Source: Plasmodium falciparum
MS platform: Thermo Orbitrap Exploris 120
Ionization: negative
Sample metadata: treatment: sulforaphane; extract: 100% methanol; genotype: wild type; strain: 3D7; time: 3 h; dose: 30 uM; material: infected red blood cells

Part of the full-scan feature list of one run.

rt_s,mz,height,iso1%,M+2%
733,300.885,1.0e6,-,-
733,406.849,8.5e5,-,-
734,224.916,3.8e6,-,-
734,188.939,3.1e6,-,-
734,158.944,2.7e6,-,-
735,100.986,5.7e6,-,-
735,198.937,8.1e5,-,-
736,304.901,1.3e6,-,-
736,330.880,1.0e6,-,-
737,100.986,8.0e6,-,-
737,264.908,2.8e6,-,-
737,370.873,2.3e6,3,-
737,436.844,1.9e6,4,-
737,564.791,1.1e6,6,-
738,184.968,3.4e6,-,-
738,670.755,1.1e6,10,-
738,458.826,8.7e5,-,-
739,122.968,8.5e6,-,-
739,144.975,1.1e6,-,-
739,396.861,1.0e6,-,-
739,166.957,2.2e6,-,-
739,376.865,1.2e6,-,-
741,122.968,1.1e7,-,-
745,184.968,5.6e6,-,-
745,144.975,1.7e6,-,-
747,122.968,1.5e7,-,-
749,184.968,7.4e6,-,-
751,122.968,1.8e7,-,-
751,188.939,1.4e7,-,-
751,166.957,3.9e6,-,-
755,100.986,1.3e7,1,-
757,166.957,4.7e6,-,-
761,144.975,2.7e6,-,-
763,184.968,9.5e6,-,-
765,166.957,4.8e6,-,-
766,122.968,2.2e7,-,-
766,80.012,2.9e6,-,-
767,771.743,4.5e6,-,-
767,813.734,8.3e5,-,-
768,966.011,9.3e5,-,-
769,188.939,1.9e7,-,-
769,270.942,1.3e6,-,-
769,749.761,9.3e5,-,-
770,401.369,2.6e6,-,-
770,654.788,2.2e6,12,-
770,754.082,1.7e6,-,-
770,1001.333,7.9e5,-,-
770,367.882,2.5e7,5,-
770,559.814,7.3e6,10,-
770,144.975,3.2e6,-,-
770,453.850,2.9e6,-,-
770,526.828,1.9e6,-,-
770,983.672,1.7e6,19,-
770,802.740,1.6e6,12,-
770,732.091,1.2e6,-,-
770,416.899,1.1e6,-,-
770,873.378,1.1e6,-,-
770,580.312,8.8e5,60,-
770,246.942,8.4e5,-,-
770,482.871,8.1e5,-,-
771,400.868,7.0e7,5,2
771,228.932,6.9e7,2,1
771,334.896,5.4e7,3,-
771,294.904,3.1e7,-,-
771,347.886,2.7e7,5,-
771,122.968,2.4e7,-,-
771,612.797,2.3e7,8,-
771,268.924,2.1e7,2,-
771,506.832,1.9e7,-,-
771,162.960,1.8e7,-,-
771,312.914,1.6e7,4,-
771,930.690,8.3e6,11,-
771,685.775,6.3e6,-,-
771,579.811,4.4e6,12,-
771,877.708,2.6e6,-,-
771,908.707,2.3e6,-,-
771,897.703,2.3e6,15,-
771,683.439,1.8e6,-,-
771,601.806,1.5e6,-,-
771,950.685,1.4e6,26,-
771,970.682,1.0e6,-,-
772,440.860,2.5e7,5,3
772,188.939,2.1e7,-,-
772,100.986,1.7e7,-,-
772,140.978,1.6e7,-,-
772,824.725,1.6e7,11,-
772,206.950,1.3e7,-,-
772,718.761,1.1e7,10,2
772,632.793,6.4e6,12,-
772,738.757,5.1e6,-,-
772,314.900,2.9e6,6,-
772,1036.654,2.3e6,15,-
772,789.404,1.6e6,-,-
772,666.280,1.4e6,62,-
772,613.298,1.3e6,-,-
772,480.853,1.2e6,-,-
772,272.922,1.2e6,-,-
772,686.276,1.1e6,14,-
772,633.294,1.1e6,67,-
772,772.245,8.9e5,77,-
773,184.968,1.1e7,-,-
773,791.739,3.6e6,-,-
773,652.789,3.1e6,14,-
773,359.891,2.8e6,-,-
773,293.920,2.7e6,-,-
773,277.925,2.5e6,-,-
773,844.720,2.4e6,-,-
773,399.884,2.3e6,23,-
773,253.927,1.7e6,-,-
773,204.971,1.6e6,-,-
773,310.935,1.5e6,-,-
773,719.263,1.3e6,82,-
773,860.047,1.3e6,-,-
773,343.896,1.3e6,-,-
773,171.960,1.3e6,-,-
773,376.907,1.3e6,-,-
773,227.948,1.3e6,-,-
773,96.988,1.1e6,-,-
773,1003.668,1.0e6,-,-
773,465.856,1.0e6,-,-
773,237.932,9.7e5,-,-
774,368.384,2.4e6,-,-
774,1014.671,2.2e6,-,-
775,546.825,1.1e7,8,-
775,665.779,8.0e6,-,-
775,202.953,1.9e6,-,-
775,838.056,1.2e6,-,-
775,295.907,1.1e6,-,-
775,895.368,1.0e6,-,-
775,760.752,1.0e6,-,-
776,758.754,1.9e6,-,-
776,864.718,8.4e5,-,-
776,866.717,8.0e5,23,-
777,767.413,1.2e6,-,-
777,507.836,1.2e6,-,-
778,184.968,1.0e7,-,-
778,348.387,2.1e6,-,-
778,739.258,1.1e6,72,-
779,825.227,8.6e5,-,-
780,122.968,2.3e7,1,1
780,560.316,9.8e5,-,-
781,484.850,1.6e6,-,-
782,188.939,2.1e7,3,-
782,100.986,1.8e7,-,-
782,184.968,1.1e7,3,-
782,166.957,5.5e6,-,-
782,707.770,1.1e6,-,-
783,187.955,1.6e6,-,-
785,336.900,9.6e5,-,-
785,145.983,8.4e5,-,-
785,696.778,7.9e5,-,-
786,122.968,2.4e7,-,-
788,100.986,1.6e7,-,-
793,162.960,1.3e7,-,-
794,166.957,4.3e6,-,-
799,122.968,1.7e7,-,-
799,166.957,3.8e6,-,-
800,100.986,1.4e7,-,-
803,122.968,1.6e7,-,-
803,100.986,1.1e7,-,-
807,122.968,1.2e7,-,-
812,116.929,1.5e6,-,-
820,194.906,2.9e6,-,-
820,116.929,2.8e6,-,-
822,91.022,1.5e6,-,-
823,94.981,2.4e6,-,-
831,194.906,5.9e6,-,-
831,116.929,4.3e6,-,-
831,195.906,9.5e5,-,-
832,94.981,2.3e6,-,-
835,94.981,2.6e6,-,-
835,96.960,8.8e5,-,-
838,194.906,1.6e6,-,-
841,133.014,1.7e6,-,-
842,514.325,5.4e6,26,4
842,94.981,2.7e6,-,-
845,94.981,2.7e6,-,-
845,194.906,1.5e6,-,-
846,487.306,1.6e6,-,-
848,94.981,2.5e6,-,-
849,116.929,2.0e6,-,-
849,194.906,1.6e6,-,-
850,116.960,2.3e6,-,-
851,94.981,2.5e6,-,-
852,95.986,1.8e6,-,-
853,116.960,3.1e6,-,-
858,95.986,4.6e6,-,-
858,198.905,1.1e6,-,-
858,154.915,1.0e6,-,-
862,72.970,3.1e6,-,-
863,512.685,8.2e5,-,-
864,154.915,1.5e6,-,-
866,116.960,7.6e6,-,-
867,160.949,3.2e6,-,-
867,154.915,1.6e6,-,-
867,238.859,1.6e6,-,-
868,116.960,8.2e6,-,-
868,236.861,7.5e6,-,-
868,95.986,5.2e6,-,-
868,72.970,3.2e6,-,-
